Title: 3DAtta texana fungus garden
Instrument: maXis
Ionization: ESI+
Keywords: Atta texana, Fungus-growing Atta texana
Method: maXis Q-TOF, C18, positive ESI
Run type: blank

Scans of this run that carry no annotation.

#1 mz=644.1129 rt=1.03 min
126.008;4,
161.122;5,
210.175;5,
323.246;4,
456.059;5,
480.056;5,
504.493;5,
580.040;8,
581.865;5,
582.102;5,
602.113;16,
603.116;6,
638.054;5,
644.108;100

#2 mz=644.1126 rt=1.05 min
209.113;6,
289.184;6,
297.170;7,
310.982;6,
341.024;6,
348.059;6,
415.029;8,
495.328;8,
528.987;6,
561.745;6,
582.106;7,
602.118;50,
640.072;10,
644.115;100

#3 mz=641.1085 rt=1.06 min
277.188;9,
284.996;8,
316.242;8,
327.073;10,
390.086;10,
467.235;12,
485.313;9,
536.185;10,
547.983;8,
582.114;19,
602.119;100,
603.129;26,
604.696;8,
623.199;10

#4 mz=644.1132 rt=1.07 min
140.921;4,
214.053;6,
239.104;5,
331.231;5,
376.033;5,
396.119;7,
458.990;5,
516.290;5,
553.093;5,
582.131;7,
602.126;43,
603.135;5,
640.068;7,
644.115;100

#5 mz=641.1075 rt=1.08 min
271.222;8,
295.164;9,
339.064;8,
403.264;8,
468.146;7,
477.888;10,
519.106;10,
553.422;8,
563.109;7,
573.181;8,
602.119;100,
603.106;11,
622.133;8,
641.108;20

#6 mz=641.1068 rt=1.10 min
259.038;12,
282.136;11,
289.989;14,
386.918;10,
395.923;11,
453.207;12,
475.153;11,
484.375;12,
540.101;18,
562.078;11,
595.319;15,
602.119;100,
603.113;29,
641.104;20

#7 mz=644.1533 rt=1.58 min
209.094;8,
283.147;8,
293.240;8,
301.196;7,
307.006;8,
331.079;10,
401.027;10,
404.009;7,
456.089;10,
518.136;9,
602.154;33,
603.174;7,
638.106;11,
644.155;100

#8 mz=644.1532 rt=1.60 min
175.078;8,
197.160;7,
305.068;7,
315.060;7,
332.050;7,
351.159;12,
374.173;7,
454.074;7,
468.682;9,
494.033;7,
582.145;12,
602.160;26,
603.156;12,
644.150;100

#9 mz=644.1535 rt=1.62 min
140.933;6,
207.145;5,
219.155;4,
229.974;6,
275.130;4,
277.243;6,
384.289;7,
390.143;5,
518.127;7,
582.141;7,
602.154;37,
603.146;13,
621.239;5,
644.153;100

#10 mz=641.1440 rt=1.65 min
223.136;7,
321.242;7,
359.342;6,
361.163;5,
380.158;5,
394.060;5,
421.094;5,
515.319;6,
547.853;5,
562.132;5,
582.142;5,
602.158;100,
603.159;9,
638.110;10

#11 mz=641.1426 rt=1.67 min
140.044;10,
190.132;11,
257.045;9,
267.215;10,
306.172;11,
318.068;9,
367.988;12,
389.098;9,
484.251;9,
582.144;11,
593.996;12,
602.155;100,
603.152;29,
641.152;25

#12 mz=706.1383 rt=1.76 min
300.067;9,
391.092;9,
417.154;10,
429.071;8,
456.111;9,
540.129;9,
582.143;14,
602.153;86,
622.177;37,
623.159;16,
644.158;21,
686.110;18,
704.144;10,
706.137;100

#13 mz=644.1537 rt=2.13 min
229.025;7,
276.990;8,
311.991;9,
323.316;7,
331.101;10,
334.239;8,
338.075;12,
405.247;9,
582.142;14,
602.158;73,
603.170;15,
638.090;11,
640.119;8,
644.151;100

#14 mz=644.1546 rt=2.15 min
202.121;9,
210.014;7,
240.134;7,
281.210;9,
292.179;10,
349.199;7,
399.134;9,
431.182;8,
503.135;8,
518.109;7,
542.119;9,
602.153;44,
603.161;9,
644.158;100

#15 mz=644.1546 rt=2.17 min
186.115;8,
276.233;7,
279.196;8,
319.150;7,
337.181;7,
518.109;7,
546.064;6,
582.139;9,
582.297;7,
602.160;34,
603.170;8,
640.134;7,
641.147;11,
644.153;100

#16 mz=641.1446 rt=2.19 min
223.142;10,
291.221;11,
319.073;10,
326.246;13,
346.171;11,
393.375;10,
417.429;10,
445.215;14,
453.373;10,
518.148;11,
540.127;14,
582.162;13,
602.164;100,
603.195;10

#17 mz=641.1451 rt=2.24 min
193.129;15,
311.250;17,
327.184;15,
369.958;14,
393.140;20,
393.172;16,
400.330;20,
459.025;15,
466.312;15,
540.411;16,
575.406;20,
582.157;29,
602.157;100,
603.146;20

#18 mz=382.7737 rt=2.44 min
127.115;18,
129.128;16,
147.147;35,
167.117;24,
185.127;16,
195.118;61,
196.101;28,
215.188;27,
217.182;21,
226.209;33,
244.223;100,
245.180;17,
259.191;16,
264.188;15

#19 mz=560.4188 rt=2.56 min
102.079;10,
168.109;9,
169.111;9,
171.090;8,
187.115;8,
203.149;51,
204.147;10,
217.120;10,
217.167;100,
231.153;59,
232.152;15,
330.280;12,
344.246;10,
381.353;9

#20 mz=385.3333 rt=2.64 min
106.101;19,
127.117;10,
143.119;11,
155.117;16,
171.156;18,
178.135;10,
207.164;10,
215.189;100,
225.127;10,
266.181;13,
272.217;11,
273.225;12,
302.993;10,
363.263;11

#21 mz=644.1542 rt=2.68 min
141.038;7,
187.186;8,
203.133;7,
229.108;9,
300.050;7,
315.240;6,
345.270;7,
410.256;7,
514.797;8,
518.119;7,
520.111;6,
602.164;39,
603.136;6,
644.156;100

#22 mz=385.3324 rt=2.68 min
110.094;20,
127.118;31,
155.120;13,
169.170;20,
185.210;7,
186.128;8,
215.189;100,
216.189;25,
226.201;7,
255.090;7,
255.194;32,
272.222;42,
314.722;8,
315.229;7

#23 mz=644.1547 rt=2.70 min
165.041;12,
166.097;12,
217.173;11,
248.980;12,
319.255;10,
332.030;15,
377.205;10,
433.082;11,
474.340;11,
562.131;11,
582.148;20,
602.153;72,
638.117;15,
644.154;100

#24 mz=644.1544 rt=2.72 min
102.016;11,
198.167;10,
259.156;12,
303.217;9,
329.066;9,
361.177;10,
444.087;11,
467.318;10,
472.330;10,
582.148;19,
602.164;38,
603.159;20,
638.115;9,
644.164;100

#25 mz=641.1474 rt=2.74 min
219.111;15,
226.174;18,
247.106;11,
263.114;10,
269.139;13,
281.195;10,
301.154;12,
329.077;12,
394.081;10,
441.254;12,
527.991;12,
583.151;13,
602.155;100,
603.156;28

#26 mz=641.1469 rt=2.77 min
251.176;5,
349.245;6,
386.108;6,
415.141;5,
440.134;7,
472.341;7,
523.073;5,
540.124;8,
582.151;11,
583.146;5,
602.159;100,
603.164;18,
622.178;9,
631.137;6

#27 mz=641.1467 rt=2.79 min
189.174;7,
269.047;8,
298.057;7,
339.107;9,
355.239;8,
382.981;7,
399.391;7,
472.350;7,
474.349;7,
507.030;7,
540.119;10,
602.159;100,
603.173;16,
641.138;21

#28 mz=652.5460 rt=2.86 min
147.109;8,
169.171;31,
185.206;17,
186.214;10,
197.173;14,
213.208;31,
244.185;100,
245.189;35,
296.197;5,
307.231;5,
310.287;8,
409.373;11,
440.346;14,
602.155;14

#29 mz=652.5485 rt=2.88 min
147.087;4,
147.110;11,
169.172;17,
185.206;7,
197.173;15,
211.191;4,
213.211;12,
214.212;6,
244.184;100,
245.183;14,
310.284;13,
440.349;17

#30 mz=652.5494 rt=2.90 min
147.110;7,
169.173;17,
185.206;8,
197.172;6,
213.207;11,
227.156;6,
244.185;100,
245.188;7,
310.290;5,
440.343;7
